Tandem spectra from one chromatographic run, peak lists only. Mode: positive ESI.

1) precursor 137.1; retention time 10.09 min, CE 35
abundant (>20%): 90.0
less abundant (5-20%): 81.0,95.0,118.9,120.0
low abundance (<5%): 109.0

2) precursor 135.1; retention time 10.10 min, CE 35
abundant (>20%): 88.0,89.0,107.0,117.0
less abundant (5-20%): 93.1,118.0

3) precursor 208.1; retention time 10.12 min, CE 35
abundant (>20%): 74.1,102.1,120.0,145.1,146.1,161.1,162.0,190.1,191.1
less abundant (5-20%): 118.2,133.1,151.1,163.1,165.1,167.1,178.9,185.1,189.0,192.2,193.1
low abundance (<5%): 72.1,147.1

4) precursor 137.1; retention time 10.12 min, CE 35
abundant (>20%): 90.0
less abundant (5-20%): 81.1,95.1,118.9,120.1

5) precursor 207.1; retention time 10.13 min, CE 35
abundant (>20%): 74.0,101.9,120.0,145.1,146.1,161.0,189.1,190.1
less abundant (5-20%): 133.1,151.1,162.1,165.1,179.1
low abundance (<5%): 149.1,166.1

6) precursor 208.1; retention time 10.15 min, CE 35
abundant (>20%): 74.0,102.0,120.1,146.1,162.0,191.1
less abundant (5-20%): 145.1,161.2,163.1,167.0,184.9,190.1
low abundance (<5%): 118.0

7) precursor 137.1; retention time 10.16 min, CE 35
abundant (>20%): 89.9
less abundant (5-20%): 95.0,109.0,118.9,120.0
low abundance (<5%): 81.0

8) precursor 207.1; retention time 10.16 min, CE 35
abundant (>20%): 74.0,102.1,120.0,145.1,146.2,161.2,189.1,190.0
less abundant (5-20%): 133.1,151.1,160.5,162.1,165.1,178.8
low abundance (<5%): 118.1,163.1,166.1

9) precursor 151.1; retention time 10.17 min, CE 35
abundant (>20%): 90.1,91.1,105.1,108.0,133.1,134.0
less abundant (5-20%): 61.0,89.0,104.1,109.1
low abundance (<5%): 110.1,123.0

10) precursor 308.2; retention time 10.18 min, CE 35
abundant (>20%): 122.1,140.1
less abundant (5-20%): 158.2,290.3

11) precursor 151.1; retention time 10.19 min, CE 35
abundant (>20%): 91.0,105.1,133.1,134.1
less abundant (5-20%): 90.1,108.0

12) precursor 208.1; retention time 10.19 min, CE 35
abundant (>20%): 73.9,102.0,120.0,146.1,162.1,190.1,191.1
less abundant (5-20%): 118.1,161.1,163.1
low abundance (<5%): 167.0

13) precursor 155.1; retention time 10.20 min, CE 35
abundant (>20%): 108.1,138.0

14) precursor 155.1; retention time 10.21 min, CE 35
abundant (>20%): 107.0,108.0,137.1,138.0
less abundant (5-20%): 139.1

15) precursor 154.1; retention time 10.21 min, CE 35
abundant (>20%): 107.0,137.0
less abundant (5-20%): 108.1

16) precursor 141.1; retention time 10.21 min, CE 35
abundant (>20%): 96.9,113.0,123.1,128.8
less abundant (5-20%): 81.2,83.0,95.0,98.1,99.0,101.1,109.9,120.1,124.1,131.3,141.0
low abundance (<5%): 87.9,102.3,108.7,118.1

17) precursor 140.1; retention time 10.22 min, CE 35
abundant (>20%): 65.0,75.0,93.1,122.0,140.1
less abundant (5-20%): 89.0,91.0,96.0,97.1,99.2,110.3,111.0,112.1,113.1,117.4,119.5,123.1,128.2,128.8,130.5,131.3
low abundance (<5%): 72.2

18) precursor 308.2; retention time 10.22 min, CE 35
abundant (>20%): 122.1,140.1
less abundant (5-20%): 158.2,290.1

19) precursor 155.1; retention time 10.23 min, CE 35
abundant (>20%): 107.1,108.0,137.1,138.1
low abundance (<5%): 139.0

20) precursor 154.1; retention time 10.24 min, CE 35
abundant (>20%): 107.0,137.1
less abundant (5-20%): 108.1,136.1

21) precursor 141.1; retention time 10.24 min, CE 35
abundant (>20%): 97.0,113.1,123.0,131.3
less abundant (5-20%): 85.0,95.1,98.0,99.1,101.0,102.1,104.1,110.0,111.1,112.0,115.0,118.9,120.1,124.2,129.1,132.2
low abundance (<5%): 83.2,93.4

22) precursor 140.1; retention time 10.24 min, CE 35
abundant (>20%): 75.1,93.0,122.1,130.6,139.8
less abundant (5-20%): 65.0,96.0,98.0,98.9,101.6,109.3,110.5,111.3,112.1,113.0,116.1,119.0,123.2,125.0,128.3
low abundance (<5%): 94.0,119.7

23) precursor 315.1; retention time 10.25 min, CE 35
abundant (>20%): 166.0,167.0,183.0,184.1,240.2
less abundant (5-20%): 241.1,299.2,300.1
low abundance (<5%): 158.1,281.2

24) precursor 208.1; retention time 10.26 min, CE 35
abundant (>20%): 74.1,102.0,120.0,145.1,146.1,161.0,162.1,190.1,191.1
less abundant (5-20%): 118.0,147.1,163.2,167.0,178.9,189.1,192.2
low abundance (<5%): 72.1,151.2,165.1,193.1

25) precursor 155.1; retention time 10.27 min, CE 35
abundant (>20%): 108.0,138.1
less abundant (5-20%): 137.2

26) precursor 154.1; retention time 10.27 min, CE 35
abundant (>20%): 107.1,136.1,137.0
less abundant (5-20%): 108.0

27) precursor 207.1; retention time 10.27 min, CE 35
abundant (>20%): 74.0,102.0,120.0,145.1,146.0,161.0,162.1,190.1
less abundant (5-20%): 151.1,160.1,165.2,179.1,189.1
low abundance (<5%): 133.1,178.0

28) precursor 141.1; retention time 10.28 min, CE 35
abundant (>20%): 113.1,123.0
less abundant (5-20%): 94.9,97.0,98.0,99.1,102.0,110.0,111.9,120.2,124.1,128.8,131.7
low abundance (<5%): 101.1

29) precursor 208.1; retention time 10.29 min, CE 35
abundant (>20%): 74.0,102.1,120.1,145.2,146.1,161.1,162.1,163.1,190.1,191.1
less abundant (5-20%): 118.1,147.1,151.2,165.1,167.0,185.1,189.0,192.1,193.0

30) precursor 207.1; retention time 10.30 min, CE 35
abundant (>20%): 74.0,102.1,120.1,145.1,146.1,161.0,162.1,190.1
less abundant (5-20%): 151.2,160.3,165.2,179.0,189.1
low abundance (<5%): 133.2

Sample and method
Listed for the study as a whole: Medicago truncatula, blank sample
Acquired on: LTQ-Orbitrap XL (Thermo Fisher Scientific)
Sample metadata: treatment: 13C-labeled; cultivar: Jemalong A17; organism: Medicago truncatula; tissue: shoot
Project: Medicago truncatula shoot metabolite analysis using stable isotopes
